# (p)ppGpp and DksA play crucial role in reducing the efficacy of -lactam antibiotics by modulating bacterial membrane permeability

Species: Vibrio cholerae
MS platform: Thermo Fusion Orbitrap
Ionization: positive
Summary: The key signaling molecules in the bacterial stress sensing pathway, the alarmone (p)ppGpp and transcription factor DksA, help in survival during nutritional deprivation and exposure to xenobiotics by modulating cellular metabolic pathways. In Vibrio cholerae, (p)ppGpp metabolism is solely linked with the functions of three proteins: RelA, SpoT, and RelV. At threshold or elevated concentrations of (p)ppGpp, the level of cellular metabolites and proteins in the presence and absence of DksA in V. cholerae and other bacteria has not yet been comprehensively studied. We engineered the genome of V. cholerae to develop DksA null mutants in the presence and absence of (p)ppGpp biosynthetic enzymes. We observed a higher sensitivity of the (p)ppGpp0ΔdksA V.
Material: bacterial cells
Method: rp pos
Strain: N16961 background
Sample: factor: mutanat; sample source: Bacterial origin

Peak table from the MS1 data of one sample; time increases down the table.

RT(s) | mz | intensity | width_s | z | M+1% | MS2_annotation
24 | 148.976 | 4.6e4 | 12 | - | - |
31 | 132.150 | 1.5e5 | 7 | - | - |
31 | 285.191 | 1.3e5 | 5 | - | - |
31 | 130.965 | 7.5e4 | 7 | - | - |
33 | 119.019 | 5.1e5 | 5 | 1 | 15 |
33 | 105.003 | 4.6e5 | 5 | 1 | 13 |
33 | 72.081 | 3.7e5 | 7 | - | - |
33 | 89.108 | 3.5e5 | 7 | - | - |
33 | 84.960 | 3.2e5 | 7 | - | - |
33 | 86.993 | 2.9e5 | 5 | - | - |
33 | 102.970 | 2.5e5 | 7 | - | - |
33 | 132.998 | 2.2e5 | 5 | - | - |
33 | 101.009 | 1.8e5 | 5 | - | - |
33 | 148.976 | 1.6e5 | 7 | - | - |
33 | 133.035 | 1.5e5 | 5 | - | - |
33 | 147.014 | 1.3e5 | 5 | - | - |
33 | 116.986 | 1.3e5 | 7 | - | - |
33 | 120.981 | 6.9e4 | 7 | - | - |
33 | 165.024 | 4.5e4 | 5 | - | - |
36 | 239.198 | 1.4e6 | 7 | 1 | 15 |
36 | 297.240 | 3.6e5 | 7 | 1 | 19 |
36 | 467.102 | 2.5e5 | 7 | 1 | 26 |
36 | 283.224 | 1.7e5 | 7 | 1 | 16 |
36 | 393.083 | 1.6e5 | 7 | - | - |
36 | 155.068 | 1.4e5 | 7 | - | - |
36 | 136.073 | 1.3e5 | 7 | - | - |
36 | 309.204 | 1.1e5 | 7 | - | - |
36 | 161.094 | 7.9e4 | 7 | - | - |
36 | 255.157 | 7.8e4 | 11 | - | - |
36 | 141.089 | 6.0e4 | 7 | - | - |
38 | 255.172 | 1.3e5 | 9 | - | - |
38 | 313.214 | 7.6e4 | 5 | - | - |
38 | 305.001 | 6.0e4 | 7 | - | - |
40 | 80.948 | 6.9e5 | 5 | - | - |
40 | 142.948 | 1.9e5 | 7 | - | - |
42 | 98.984 | 5.2e5 | 7 | - | - |
42 | 216.063 | 3.2e5 | 5 | - | - |
42 | 192.024 | 2.5e5 | 5 | - | - |
42 | 238.045 | 1.1e5 | 7 | - | - |
42 | 283.019 | 9.8e4 | 11 | - | - |
42 | 399.145 | 8.5e4 | 5 | - | - |
42 | 253.008 | 8.0e4 | 5 | - | - |
42 | 90.055 | 7.5e4 | 5 | - | - |
43 | 148.061 | 8.0e6 | 7 | 1 | 5 | C5H9NO4 [M+H]+
43 | 130.050 | 9.1e5 | 7 | - | - |
43 | 170.043 | 6.8e5 | 7 | - | - |
43 | 247.058 | 3.1e5 | 7 | - | - |
43 | 102.055 | 1.9e5 | 7 | - | - | C4H8NO2+
43 | 84.045 | 1.5e5 | 5 | - | - |
43 | 269.040 | 1.3e5 | 7 | - | - |
43 | 176.103 | 1.2e5 | 5 | - | - | Citrulline, C6H13N3O3 [M+H]+
43 | 203.053 | 7.6e4 | 7 | - | - |
43 | 315.059 | 7.3e4 | 5 | - | - |
43 | 291.130 | 7.1e4 | 5 | - | - |
43 | 173.021 | 5.9e4 | 7 | - | - |
43 | 147.076 | 5.3e4 | 7 | - | - |
43 | 449.116 | 5.2e4 | 5 | - | - |
45 | 490.177 | 2.7e5 | 5 | - | - |
45 | 173.042 | 5.9e4 | 7 | - | - |
47 | 175.071 | 5.0e5 | 5 | - | - |
47 | 391.182 | 3.1e5 | 5 | 1 | 16 | C15H27N4O8+
47 | 204.087 | 1.8e5 | 7 | - | - | C8H14NO5+
47 | 196.095 | 1.7e5 | 5 | - | - |
47 | 222.097 | 1.5e5 | 7 | - | - |
47 | 244.079 | 1.4e5 | 9 | - | - |
49 | 324.059 | 6.9e5 | 5 | 1 | 10 |
49 | 365.106 | 6.2e5 | 9 | 1 | 15 |
49 | 235.093 | 5.0e5 | 7 | 1 | 10 | C8H15N2O6+
49 | 116.071 | 4.5e5 | 7 | - | - |
49 | 560.079 | 3.5e5 | 7 | 1 | 15 | C15H24N5O14P2+
49 | 131.118 | 2.6e5 | 5 | - | - | N-acetylputrescine, C6H14N2O [M+H]+
49 | 608.089 | 2.3e5 | 9 | 1 | 20 |
49 | 427.095 | 2.2e5 | 5 | - | - |
49 | 306.130 | 1.6e5 | 7 | - | - |
49 | 325.113 | 1.4e5 | 7 | - | - |
49 | 360.150 | 1.3e5 | 7 | 1 | 11 |
49 | 203.103 | 1.1e5 | 5 | - | - |
49 | 620.100 | 7.8e4 | 7 | 1 | 20 |
49 | 667.229 | 6.9e4 | 5 | 1 | 32 |
49 | 381.079 | 6.3e4 | 9 | 1 | 15 |
49 | 829.282 | 4.9e4 | 5 | - | - |
49 | 194.048 | 4.6e4 | 5 | - | - |
49 | 428.037 | 4.5e4 | 11 | - | - |
50 | 249.108 | 9.7e4 | 7 | 1 | 10 |
50 | 247.129 | 7.6e4 | 5 | - | - |
50 | 276.119 | 4.8e4 | 7 | - | - |
50 | 219.098 | 4.8e4 | 7 | - | - |
50 | 347.025 | 4.5e4 | 7 | - | - |
56 | 157.011 | 2.3e5 | 9 | 1 | 4 |
56 | 218.981 | 4.6e4 | 11 | - | - |
58 | 189.073 | 1.3e5 | 11 | - | - |
63 | 79.021 | 3.7e6 | 9 | 1 | 2 |
63 | 101.003 | 5.3e5 | 11 | 1 | 2 |
63 | 157.035 | 2.5e5 | 9 | 1 | 4 | C4H13O2S2+
63 | 277.103 | 7.7e4 | 25 | 1 | 12 |
63 | 179.017 | 7.6e4 | 9 | - | - |
63 | 162.974 | 4.7e4 | 11 | - | - |
63 | 240.988 | 4.5e4 | 9 | - | - |
65 | 231.613 | 2.6e5 | 9 | 2 | 24 |
65 | 462.220 | 2.0e5 | 9 | 1 | 19 |
66 | 136.062 | 5.2e4 | 9 | - | - |
68 | 152.057 | 1.0e6 | 9 | 1 | 6 |
68 | 118.086 | 6.4e5 | 9 | 1 | 6 |
68 | 72.081 | 1.5e5 | 9 | - | - |
68 | 325.088 | 1.5e5 | 7 | - | - |
68 | 303.106 | 7.9e4 | 9 | - | - | C10H11N10O2+
70 | 174.039 | 2.4e5 | 9 | 1 | 6 |
70 | 349.054 | 9.6e4 | 23 | 1 | 10 |
70 | 244.093 | 9.4e4 | 16 | 1 | 10 |
70 | 395.142 | 7.2e4 | 9 | - | - |
72 | 348.071 | 1.1e6 | 16 | 1 | 11 |
72 | 396.113 | 1.0e5 | 7 | - | - |
72 | 148.097 | 5.4e4 | 9 | - | - |
74 | 113.035 | 5.9e5 | 9 | 1 | 5 |
74 | 245.063 | 3.5e5 | 9 | 1 | 9 |
74 | 364.065 | 2.7e5 | 12 | 1 | 12 |
74 | 261.037 | 4.9e4 | 9 | - | - |
75 | 249.108 | 9.6e4 | 16 | 1 | 11 | Glu-Thr, C9H16N2O6 [M+H]+
75 | 231.098 | 4.4e4 | 16 | - | - |
79 | 308.091 | 5.5e5 | 12 | 1 | 11 |
81 | 124.039 | 5.5e6 | 9 | 1 | 6 |
84 | 150.058 | 5.6e5 | 11 | 1 | 5 | Methionine, C5H11NO2S [M+H]+
84 | 133.032 | 7.5e4 | 9 | - | - | C5H9O2S+
84 | 139.050 | 6.0e4 | 12 | - | - | C6H7N2O2+
93 | 245.063 | 1.1e5 | 9 | - | - |
100 | 137.046 | 2.1e6 | 11 | 1 | 6 |
100 | 295.066 | 4.3e5 | 11 | 1 | 11 | C10H8N8NaO2+
100 | 273.084 | 3.1e5 | 9 | 1 | 13 | C10H9N8O2+
100 | 159.028 | 2.8e5 | 12 | 1 | 6 |
109 | 130.050 | 6.0e4 | 11 | - | - |
113 | 332.075 | 5.0e4 | 19 | - | - |
114 | 245.113 | 5.8e4 | 18 | 1 | 15 |
118 | 248.032 | 7.2e4 | 9 | 1 | 11 | Pyridoxal 5'-phosphate, C8H10NO6P [M+H]+
121 | 138.136 | 7.3e4 | 454 | - | - |
127 | 148.976 | 5.0e4 | 71 | - | - |
134 | 206.048 | 1.9e5 | 12 | 1 | 6 | C7H12NO4S+
134 | 297.082 | 1.2e5 | 193 | - | - |
144 | 267.059 | 3.6e5 | 14 | 1 | 10 |
144 | 489.146 | 6.1e4 | 11 | 1 | 18 |
146 | 245.077 | 3.5e5 | 14 | 1 | 10 |
146 | 113.035 | 3.5e5 | 14 | 1 | 5 |
146 | 511.128 | 6.1e4 | 11 | 1 | 17 |
148 | 329.029 | 6.0e4 | 14 | 1 | 11 |
153 | 371.102 | 1.2e6 | 195 | - | - |
153 | 372.100 | 2.5e5 | 195 | - | - |
157 | 137.133 | 5.9e5 | 525 | - | - | C10H17+
160 | 153.128 | 5.1e5 | 301 | - | - |
162 | 182.081 | 6.3e5 | 11 | 1 | 11 | Tyrosine, C9H11NO3 [M+H]+
162 | 81.070 | 1.7e5 | 491 | - | - |
162 | 165.055 | 7.0e4 | 11 | - | - |
166 | 132.102 | 6.7e5 | 9 | 1 | 8 |
166 | 86.097 | 1.6e5 | 9 | - | - |
166 | 89.060 | 7.8e4 | 112 | - | - |
169 | 223.064 | 2.1e5 | 195 | - | - |
169 | 373.098 | 1.9e5 | 195 | - | - |
171 | 176.038 | 1.4e5 | 12 | 1 | 6 | C6H10NO3S+
176 | 221.154 | 4.4e5 | 220 | - | - | C14H21O2+
176 | 102.970 | 8.7e4 | 179 | - | - |
176 | 462.147 | 5.2e4 | 431 | - | - |
178 | 148.976 | 5.3e4 | 80 | - | - |
182 | 132.102 | 1.7e6 | 9 | 1 | 7 |
182 | 86.097 | 3.2e5 | 9 | 1 | 5 |
187 | 307.083 | 2.4e5 | 21 | 2 | 21 |
201 | 234.243 | 5.7e4 | 167 | 1 | 19 | C13H32NO2+
203 | 445.120 | 8.7e5 | 438 | 1 | 28 |
205 | 284.099 | 2.7e5 | 9 | 1 | 12 | Guanosine, C10H13N5O5 [M+H]+
205 | 152.057 | 2.6e5 | 9 | 1 | 6 | C5H6N5O+
212 | 240.201 | 6.2e4 | 129 | - | - |
214 | 148.976 | 4.7e4 | 14 | - | - |
221 | 268.104 | 2.5e6 | 7 | 1 | 11 |
221 | 136.062 | 4.7e4 | 9 | - | - |
224 | 380.112 | 1.2e5 | 7 | 1 | 17 |
224 | 169.047 | 6.3e4 | 7 | - | - |
228 | 239.198 | 4.3e5 | 129 | - | - |
229 | 261.145 | 1.1e5 | 5 | - | - |
229 | 252.109 | 1.0e5 | 5 | - | - | C10H14N5O3+
231 | 194.118 | 1.0e5 | 34 | 1 | 12 |
233 | 567.191 | 7.2e5 | 7 | 1 | 21 |
233 | 430.157 | 5.7e4 | 9 | 1 | 17 |
235 | 284.099 | 1.3e7 | 7 | 1 | 11 | C10H14N5O5+
235 | 269.088 | 5.7e6 | 7 | 1 | 12 |
235 | 137.046 | 5.6e6 | 7 | 1 | 6 |
235 | 537.169 | 4.7e6 | 7 | 1 | 20 |
235 | 552.180 | 3.9e6 | 7 | 1 | 21 |
235 | 152.057 | 2.2e6 | 7 | 1 | 5 |
235 | 285.096 | 2.0e5 | 7 | 1 | 7 |
235 | 270.085 | 7.4e4 | 7 | - | - |
235 | 353.041 | 4.4e4 | 7 | - | - |
237 | 247.129 | 3.3e5 | 7 | - | - | Val-Glu, C10H18N2O5 [M+H]+
238 | 291.070 | 4.6e5 | 12 | - | - |
242 | 375.115 | 2.7e5 | 7 | 1 | 16 |
242 | 880.190 | 6.5e4 | 14 | 1 | 33 |
242 | 666.283 | 5.7e4 | 7 | - | - |
244 | 268.104 | 2.5e5 | 7 | - | - | 2'-Deoxyguanosine, C10H13N5O4 [M+H]+
245 | 137.046 | 3.6e5 | 7 | - | - |
245 | 275.075 | 2.0e5 | 5 | - | - |
245 | 253.093 | 5.2e4 | 7 | - | - |
249 | 664.231 | 4.8e4 | 7 | 1 | 28 |
251 | 73.065 | 6.4e4 | 279 | - | - |
252 | 263.070 | 6.3e5 | 7 | 1 | 9 | C9H15N2O5S+
252 | 290.171 | 5.4e4 | 9 | - | - |
254 | 356.120 | 7.5e4 | 14 | 1 | 16 | C13H18N5O7+
258 | 590.670 | 6.0e4 | 7 | 2 | 45 |
260 | 808.357 | 1.5e5 | 7 | - | - |
260 | 404.682 | 1.3e5 | 7 | 2 | 34 |
261 | 597.678 | 6.4e5 | 7 | 2 | 52 |
261 | 608.669 | 2.2e5 | 7 | 2 | 46 |
261 | 619.660 | 7.1e4 | 7 | - | - |
261 | 616.652 | 6.3e4 | 7 | 1 | 24 |
261 | 624.637 | 4.9e4 | 7 | 2 | 46 |
263 | 276.108 | 2.1e6 | 9 | 1 | 12 | C11H18NO7+
263 | 573.191 | 1.9e6 | 5 | - | - | C22H34N2NaO14+
263 | 437.177 | 7.8e4 | 7 | - | - |
263 | 314.064 | 7.8e4 | 7 | - | - |
263 | 360.060 | 6.7e4 | 7 | - | - |
263 | 321.166 | 6.1e4 | 7 | - | - |
263 | 186.076 | 5.4e4 | 7 | - | - |
265 | 298.090 | 1.2e6 | 7 | 1 | 12 | C11H17NNaO7+
265 | 737.320 | 9.4e4 | 7 | - | - |
265 | 318.166 | 4.8e4 | 7 | - | - |
268 | 374.630 | 5.4e4 | 7 | - | - |
272 | 166.086 | 3.6e6 | 7 | 1 | 10 | C9H12NO2+
272 | 120.081 | 5.5e5 | 7 | - | - | C8H10N+
272 | 479.187 | 8.8e4 | 5 | - | - |
274 | 298.115 | 1.1e5 | 7 | - | - |
274 | 381.638 | 1.0e5 | 7 | 2 | 36 |
276 | 808.357 | 3.2e5 | 7 | 1 | 38 |
276 | 404.682 | 2.1e5 | 7 | 2 | 35 |
276 | 288.192 | 1.4e5 | 5 | 1 | 15 | C13H26N3O4+
276 | 367.641 | 7.4e4 | 7 | 2 | 25 |
277 | 525.183 | 2.9e5 | 5 | 1 | 25 |
277 | 463.240 | 8.7e4 | 5 | - | - |
277 | 547.165 | 7.1e4 | 5 | - | - |
277 | 318.202 | 6.8e4 | 7 | - | - | C14H28N3O5+
279 | 362.192 | 5.1e4 | 7 | - | - |
284 | 648.272 | 2.3e5 | 5 | 1 | 28 |
284 | 219.134 | 8.9e4 | 7 | - | - |
286 | 233.150 | 5.1e4 | 5 | - | - |
288 | 261.145 | 1.9e5 | 9 | 1 | 12 |
290 | 233.077 | 9.0e4 | 18 | 1 | 10 | C8H13N2O6+
291 | 255.059 | 2.5e5 | 18 | 1 | 7 | C8H12N2NaO6+
291 | 260.161 | 1.0e5 | 7 | - | - | C11H22N3O4+
291 | 250.103 | 5.0e4 | 18 | 1 | 10 |
291 | 215.066 | 4.7e4 | 18 | - | - |
293 | 302.196 | 3.3e5 | 5 | 1 | 15 |
293 | 163.977 | 1.4e5 | 293 | 1 | 4 |
297 | 209.042 | 9.7e4 | 5 | - | - |
297 | 229.155 | 5.3e4 | 7 | - | - |
297 | 497.116 | 5.1e4 | 5 | - | - |
299 | 189.123 | 5.8e4 | 7 | - | - | C8H17N2O3+
300 | 233.150 | 2.8e5 | 7 | - | - |
302 | 318.166 | 5.0e4 | 7 | - | - |
304 | 261.145 | 8.2e4 | 7 | - | - |
304 | 332.182 | 6.6e4 | 7 | - | - |
306 | 326.110 | 1.9e6 | 7 | 1 | 13 |
306 | 348.092 | 2.7e5 | 5 | - | - |
306 | 152.057 | 8.3e4 | 5 | - | - |
311 | 311.099 | 5.6e5 | 7 | - | - | C12H15N4O6+
311 | 333.081 | 1.9e5 | 7 | - | - | C12H14N4NaO6+
311 | 534.277 | 9.8e4 | 5 | - | - | C22H40N5O10+
311 | 137.046 | 4.9e4 | 7 | - | - |
313 | 231.170 | 1.3e5 | 7 | - | - |
315 | 316.684 | 7.9e4 | 5 | - | - |
315 | 332.218 | 5.9e4 | 5 | - | - | C15H30N3O5+
316 | 229.155 | 2.5e5 | 7 | 1 | 11 |
316 | 730.243 | 1.5e5 | 7 | - | - |
316 | 365.625 | 1.2e5 | 7 | 2 | 32 |
318 | 302.207 | 1.1e5 | 5 | 1 | 17 |
329 | 298.097 | 5.0e5 | 5 | 1 | 11 | 5'-methylthioadenosine, C11H15N5O3S [M+H]+
329 | 549.078 | 8.8e4 | 9 | 2 | 35 |
329 | 293.191 | 6.8e4 | 7 | - | - |
329 | 162.991 | 4.5e4 | 50 | - | - |
331 | 728.227 | 1.8e5 | 9 | 1 | 34 |
331 | 231.170 | 1.1e5 | 7 | - | - |
331 | 364.617 | 7.7e4 | 7 | 2 | 24 |
332 | 205.097 | 4.4e5 | 7 | 1 | 11 | Tryptophan, C11H12N2O2 [M+H]+
332 | 188.071 | 1.5e5 | 7 | - | - |
336 | 296.136 | 1.1e6 | 7 | 1 | 14 |
336 | 821.351 | 4.7e4 | 9 | - | - |
341 | 174.022 | 6.9e4 | 12 | - | - |
343 | 396.544 | 5.6e4 | 9 | - | - |
350 | 371.217 | 2.2e5 | 7 | 3 | 34 |
350 | 300.192 | 5.3e4 | 9 | 1 | 17 | C14H26N3O4+
350 | 556.322 | 4.8e4 | 5 | 2 | 50 |
352 | 231.170 | 4.7e5 | 7 | - | - | C11H23N2O3+
352 | 350.620 | 5.6e4 | 7 | - | - |
357 | 149.003 | 1.4e5 | 282 | - | - |
359 | 185.081 | 6.0e4 | 12 | - | - | C9H13O4+
364 | 316.223 | 1.4e5 | 5 | 1 | 16 | C15H30N3O4+
364 | 185.081 | 7.3e4 | 7 | 1 | 14 | C9H13O4+
364 | 207.063 | 6.2e4 | 16 | 1 | 9 | C9H12NaO4+
364 | 786.164 | 6.1e4 | 9 | - | - |
366 | 346.197 | 1.4e5 | 7 | - | - |
371 | 162.991 | 4.4e4 | 14 | - | - |
375 | 316.223 | 7.8e4 | 7 | - | - | C15H30N3O4+
382 | 245.186 | 5.1e4 | 5 | - | - |
384 | 447.209 | 5.5e4 | 7 | - | - |
386 | 162.991 | 4.6e4 | 20 | - | - |
387 | 125.039 | 5.9e4 | 245 | - | - |
394 | 344.228 | 4.4e4 | 5 | - | - |
396 | 457.112 | 1.6e5 | 7 | - | - | flavin mononucleotide, C17H21N4O9P [M+H]+
398 | 162.991 | 4.6e4 | 14 | - | - |
403 | 414.897 | 5.2e4 | 7 | 3 | 66 |
405 | 245.186 | 6.2e5 | 7 | 1 | 14 |
405 | 541.280 | 4.9e4 | 7 | 2 | 46 |
410 | 392.218 | 6.0e4 | 7 | - | - |
419 | 359.229 | 5.2e4 | 7 | - | - | C16H31N4O5+
419 | 388.254 | 4.6e4 | 7 | - | - |
423 | 563.273 | 5.2e4 | 7 | 3 | 66 |
423 | 245.186 | 5.0e4 | 7 | - | - |
428 | 340.260 | 5.6e4 | 7 | - | - |
430 | 332.218 | 9.8e4 | 9 | - | - |
432 | 360.213 | 1.8e5 | 7 | 1 | 16 | C16H30N3O6+
432 | 162.991 | 4.7e4 | 20 | - | - |
433 | 443.766 | 2.1e5 | 5 | 2 | 50 |
433 | 236.678 | 5.0e4 | 5 | - | - |
435 | 432.280 | 5.1e4 | 7 | - | - |
439 | 374.229 | 5.4e4 | 5 | - | - |
442 | 162.991 | 4.5e4 | 21 | - | - |
446 | 330.239 | 7.7e4 | 9 | - | - |
448 | 239.089 | 1.9e5 | 11 | - | - |
449 | 217.107 | 8.2e4 | 9 | - | - |
453 | 241.068 | 1.5e5 | 7 | - | - |
453 | 87.081 | 1.2e5 | 147 | 1 | 8 | C5H11O+
453 | 236.113 | 5.4e4 | 5 | - | - |
453 | 159.065 | 5.1e4 | 7 | - | - |
457 | 342.239 | 5.1e4 | 11 | 1 | 18 | diprotin A, C17H31N3O4 [M+H]+
460 | 182.190 | 6.8e4 | 7 | - | - |
460 | 284.056 | 4.6e4 | 7 | - | - |
462 | 262.074 | 5.7e4 | 9 | - | - | C10H16NO5S+
462 | 344.255 | 5.0e4 | 9 | - | - |
465 | 360.213 | 6.2e4 | 7 | - | - |
467 | 662.914 | 4.9e4 | 7 | 2 | 76 |
469 | 111.081 | 1.5e5 | 16 | 1 | 10 | C7H11O+
471 | 199.094 | 1.5e5 | 11 | 1 | 10 |
473 | 344.255 | 5.7e4 | 9 | - | - |
474 | 175.036 | 6.2e4 | 14 | - | - | C6H11N2S2+
474 | 197.018 | 4.9e4 | 16 | - | - |
474 | 127.035 | 4.5e4 | 195 | - | - |
483 | 347.204 | 1.1e5 | 11 | 1 | 18 |
483 | 325.222 | 5.3e4 | 11 | - | - |
485 | 487.219 | 1.6e5 | 7 | 1 | 22 | C24H31N4O7+
487 | 321.131 | 1.4e6 | 7 | 1 | 16 |
487 | 299.149 | 3.6e5 | 7 | 1 | 15 | C15H23O6+
487 | 619.273 | 1.9e5 | 5 | - | - |
487 | 165.076 | 1.4e5 | 7 | - | - |
487 | 149.096 | 1.4e5 | 7 | - | - |
487 | 316.176 | 1.1e5 | 7 | - | - | C15H26NO6+
487 | 288.253 | 9.2e4 | 12 | 1 | 14 | C16H34NO3+
487 | 383.101 | 6.9e4 | 7 | - | - |
487 | 337.105 | 6.9e4 | 7 | - | - |
487 | 135.081 | 6.0e4 | 9 | - | - |
488 | 218.212 | 1.1e6 | 7 | 1 | 13 |
492 | 142.123 | 7.7e4 | 18 | - | - | C8H16NO+
492 | 221.154 | 6.5e4 | 28 | - | - | C14H21O2+
496 | 185.115 | 1.1e6 | 9 | 1 | 9 |
496 | 163.133 | 4.5e5 | 9 | 1 | 9 |
496 | 107.070 | 8.0e4 | 9 | - | - |
496 | 304.248 | 4.5e4 | 37 | 1 | 16 |
497 | 223.130 | 1.1e5 | 11 | 1 | 12 |
499 | 223.094 | 4.5e4 | 7 | - | - |
501 | 211.094 | 1.3e5 | 9 | - | - |
501 | 103.075 | 8.7e4 | 108 | - | - |
501 | 290.269 | 6.3e4 | 16 | 1 | 13 | C16H36NO3+
504 | 265.070 | 4.9e4 | 5 | - | - |
506 | 217.047 | 1.0e5 | 7 | - | - |
506 | 163.039 | 5.4e4 | 9 | - | - |
506 | 301.169 | 4.9e4 | 300 | - | - |
508 | 197.078 | 9.0e4 | 9 | - | - |
508 | 163.075 | 6.9e4 | 5 | - | - |
510 | 185.057 | 5.7e4 | 7 | - | - |
510 | 288.253 | 5.4e4 | 16 | - | - |
512 | 150.969 | 1.1e5 | 151 | - | - |
512 | 83.086 | 6.1e4 | 46 | 1 | 9 |
513 | 405.246 | 9.4e4 | 9 | 1 | 22 |
513 | 383.264 | 5.0e4 | 9 | - | - |
515 | 317.141 | 4.4e4 | 90 | - | - |
517 | 134.997 | 1.4e5 | 248 | - | - |
519 | 164.985 | 1.2e5 | 158 | - | - |
520 | 132.958 | 2.9e5 | 163 | - | - |
522 | 213.110 | 8.2e6 | 7 | 1 | 10 |
522 | 191.128 | 3.2e6 | 7 | 1 | 10 | C9H19O4+
522 | 73.029 | 6.7e5 | 7 | 1 | 4 |
522 | 208.154 | 5.7e5 | 7 | 1 | 11 | C9H22NO4+
522 | 135.065 | 1.9e5 | 7 | - | - |
522 | 275.080 | 1.6e5 | 7 | - | - |
522 | 291.053 | 1.1e5 | 5 | - | - |
522 | 229.084 | 9.5e4 | 7 | - | - |
522 | 259.103 | 6.2e4 | 5 | - | - |
524 | 211.133 | 1.9e6 | 7 | 1 | 13 | C12H19O3+
524 | 233.115 | 1.2e6 | 7 | 1 | 13 |
524 | 116.986 | 3.4e5 | 324 | 1 | 3 |
524 | 423.235 | 2.6e5 | 5 | - | - |
524 | 139.075 | 4.6e4 | 43 | - | - |
526 | 271.094 | 1.8e5 | 7 | 1 | 19 |
526 | 249.112 | 1.1e5 | 7 | - | - | C14H17O4+
527 | 257.136 | 1.3e5 | 9 | - | - |
527 | 235.154 | 4.7e4 | 9 | - | - |
527 | 252.181 | 4.6e4 | 5 | - | - |
529 | 261.110 | 4.5e4 | 11 | - | - |
